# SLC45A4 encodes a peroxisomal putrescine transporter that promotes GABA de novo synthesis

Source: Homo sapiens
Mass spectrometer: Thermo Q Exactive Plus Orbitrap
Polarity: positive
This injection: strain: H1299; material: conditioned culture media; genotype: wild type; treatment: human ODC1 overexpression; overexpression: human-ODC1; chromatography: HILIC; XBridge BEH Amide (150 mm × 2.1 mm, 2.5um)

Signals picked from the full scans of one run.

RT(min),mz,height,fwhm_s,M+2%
1.34,513.320,6.0e4,3,-
1.34,174.149,5.5e4,4,-
1.34,200.201,5.2e4,4,-
1.35,281.171,1.1e5,22,-
1.35,782.474,6.3e4,3,-
1.35,177.039,4.7e4,3,-
1.35,167.118,4.7e4,3,-
1.35,524.372,2.3e5,4,-
1.35,273.167,1.8e5,6,-
1.35,230.248,1.8e5,7,-
1.35,328.197,1.7e5,24,-
1.35,522.356,1.4e5,5,-
1.35,738.449,1.4e5,5,-
1.35,473.302,9.7e4,7,-
1.35,325.197,8.8e4,11,-
1.35,443.273,8.4e4,5,-
1.35,395.239,7.4e4,8,-
1.35,169.170,6.4e4,18,-
1.35,459.304,6.3e4,5,-
1.35,542.337,6.1e4,4,-
1.35,227.187,5.8e4,6,-
1.35,692.407,5.8e4,15,-
1.35,298.186,5.7e4,26,-
1.35,230.140,5.6e4,10,-
1.35,416.286,5.5e4,2,-
1.35,194.147,5.0e4,8,-
1.35,481.317,4.9e4,2,-
1.35,286.126,4.8e4,3,-
1.35,423.275,4.6e4,2,-
1.36,432.281,2.4e5,20,-
1.36,672.911,2.2e5,5,-
1.36,496.304,2.2e5,6,-
1.36,716.436,2.0e5,5,-
1.36,608.386,1.0e5,14,-
1.36,421.260,9.0e4,5,-
1.36,309.218,7.5e4,18,-
1.36,527.661,7.0e4,3,-
1.36,415.278,5.9e4,4,-
1.36,539.341,5.1e4,2,-
1.36,474.291,1.8e5,8,-
1.36,760.461,7.6e4,4,-
1.36,652.412,7.2e4,13,-
1.36,592.391,7.1e4,5,-
1.36,323.197,5.6e4,18,-
1.36,289.126,5.5e4,20,-
1.37,512.986,6.7e4,3,-
1.37,736.433,5.0e4,3,-
1.38,261.131,1.5e5,20,-
1.38,495.314,8.5e4,4,-
1.38,377.234,5.0e4,4,-
1.38,452.278,9.4e4,7,-
1.39,139.062,5.7e4,27,-
1.39,429.275,8.0e4,11,-
1.39,322.213,7.2e4,20,-
1.40,305.157,6.7e4,15,-
1.40,407.262,6.4e4,9,-
1.40,305.146,5.8e4,12,-
1.41,241.973,8.3e4,19,-
1.41,152.071,5.4e4,23,-
1.42,227.992,1.5e5,22,-
1.42,219.110,1.4e5,18,-
1.42,139.018,1.1e5,20,-
1.42,201.073,9.5e4,39,-
1.42,223.009,7.2e4,17,-
1.42,300.646,7.2e4,8,-
1.42,183.025,6.9e4,20,-
1.42,229.987,5.9e4,18,-
1.42,226.144,5.7e4,17,-
1.42,177.143,5.6e4,12,-
1.42,183.062,2.0e5,17,-
1.42,203.996,1.2e5,103,-
1.42,223.058,1.1e5,21,-
1.42,451.289,8.8e4,8,-
1.42,218.023,6.6e4,24,-
1.42,253.175,6.1e4,14,-
1.42,214.998,5.5e4,17,-
1.42,116.046,5.3e4,45,-
1.42,218.007,4.9e4,12,-
1.42,183.161,4.6e4,3,-
1.43,199.999,9.9e4,23,-
1.43,98.975,8.7e4,15,-
1.43,178.994,8.3e4,17,-
1.43,446.260,7.2e4,18,-
1.43,111.067,5.6e4,23,-
1.43,338.968,5.3e4,8,-
1.43,161.165,4.9e4,15,-
1.43,262.982,2.1e5,14,-
1.43,210.019,1.2e5,17,-
1.43,250.995,1.2e5,15,-
1.43,201.997,1.0e5,21,-
1.43,154.005,9.7e4,15,-
1.43,158.996,7.4e4,13,-
1.43,253.128,6.8e4,21,-
1.43,188.128,4.7e4,18,-
1.44,280.954,2.2e5,18,-
1.44,216.028,2.0e5,20,-
1.44,275.110,1.7e5,19,-
1.44,206.028,1.6e5,16,-
1.44,124.024,1.5e5,16,-
1.44,201.026,1.2e5,15,-
1.44,157.170,1.2e5,23,-
1.44,245.100,1.1e5,28,-
1.44,247.004,9.1e4,15,-
1.44,323.040,8.0e4,11,-
1.44,116.071,6.4e4,31,-
1.44,332.991,6.3e4,13,-
1.44,208.075,6.3e4,17,-
1.44,215.978,5.3e4,11,-
1.44,163.001,4.7e4,12,-
1.44,235.018,4.4e4,9,-
1.44,185.021,2.3e5,17,-
1.44,239.978,2.1e5,19,-
1.44,146.165,1.8e5,11,-
1.44,133.983,1.8e5,21,-
1.44,358.208,1.5e5,23,-
1.44,158.013,1.5e5,19,-
1.44,372.224,1.3e5,20,-
1.44,339.018,1.1e5,13,-
1.44,297.991,1.0e5,12,-
1.44,224.128,9.1e4,20,-
1.44,146.019,7.8e4,26,-
1.44,430.265,7.4e4,10,-
1.44,183.010,6.9e4,30,-
1.44,648.381,6.6e4,20,-
1.44,202.056,6.3e4,12,-
1.44,291.640,6.2e4,10,-
1.44,525.307,5.9e4,13,-
1.44,172.058,5.8e4,28,-
1.44,138.055,5.5e4,26,-
1.44,356.991,5.1e4,13,-
1.44,76.076,4.9e4,10,-
1.44,240.066,4.5e4,6,-
1.45,186.043,6.0e4,11,-
1.45,116.107,5.9e4,31,-
1.45,196.004,5.0e4,15,-
1.45,97.992,4.9e4,8,-
1.46,105.043,1.4e5,43,-
1.46,128.954,9.4e4,15,-
1.46,182.026,7.9e4,16,-
1.47,260.044,1.5e5,12,-
1.47,194.041,1.0e5,15,-
1.47,256.024,1.0e5,20,-
1.47,279.920,7.3e4,14,-
1.47,100.051,6.4e4,26,-
1.47,235.118,5.4e4,31,-
1.47,308.910,4.4e4,9,-
1.47,265.177,2.4e5,21,-
1.47,314.181,2.1e5,22,-
1.47,270.155,1.8e5,24,-
1.47,218.034,1.5e5,19,-
1.47,270.040,8.1e4,14,-
1.47,604.354,7.9e4,19,-
1.47,516.302,7.4e4,17,-
1.47,291.972,5.2e4,8,-
1.47,503.294,4.8e4,8,-
1.47,158.097,4.6e4,5,-
1.48,231.084,1.6e5,24,-
1.48,345.232,7.9e4,18,-
1.48,547.320,6.2e4,6,-
1.48,318.264,5.8e4,15,-
1.48,163.100,5.0e4,12,-
1.48,146.081,4.3e4,13,-
1.48,476.307,1.7e5,22,-
1.48,106.087,1.3e5,28,-
1.48,564.360,1.1e5,19,-
1.48,180.102,1.0e5,22,-
1.48,229.013,7.5e4,16,-
1.48,257.179,7.1e4,18,-
1.48,240.152,6.2e4,23,-
1.48,121.040,5.3e4,18,-
1.48,472.276,5.1e4,17,-
1.48,201.017,4.5e4,2,-
1.49,173.129,7.0e4,26,-
1.49,183.052,5.1e4,35,-
1.49,186.996,7.4e4,16,-
1.49,134.118,6.3e4,22,-
1.49,218.108,5.7e4,18,-
1.49,115.062,5.7e4,33,-
1.49,185.046,5.1e4,9,-
1.49,86.061,4.6e4,21,-
1.49,245.043,4.4e4,10,-
1.50,560.328,7.1e4,21,-
1.50,202.144,4.7e4,33,-
1.50,139.087,4.4e4,14,-
1.51,591.346,5.9e4,14,-
1.51,635.373,5.2e4,7,-
1.51,119.086,4.5e4,34,-
1.51,102.055,1.8e5,26,-
1.51,520.334,1.4e5,21,-
1.51,389.258,5.8e4,19,-
1.51,204.016,5.1e4,10,-
1.52,682.487,9.2e4,16,-
1.52,234.170,6.8e4,18,-
1.52,613.360,5.5e4,10,-
1.52,75.101,5.3e4,29,-
1.52,96.056,4.7e4,30,-
1.52,117.030,4.4e4,17,-
1.53,402.234,1.1e5,20,-
1.53,319.137,9.2e4,20,-
1.53,162.907,1.7e5,25,-
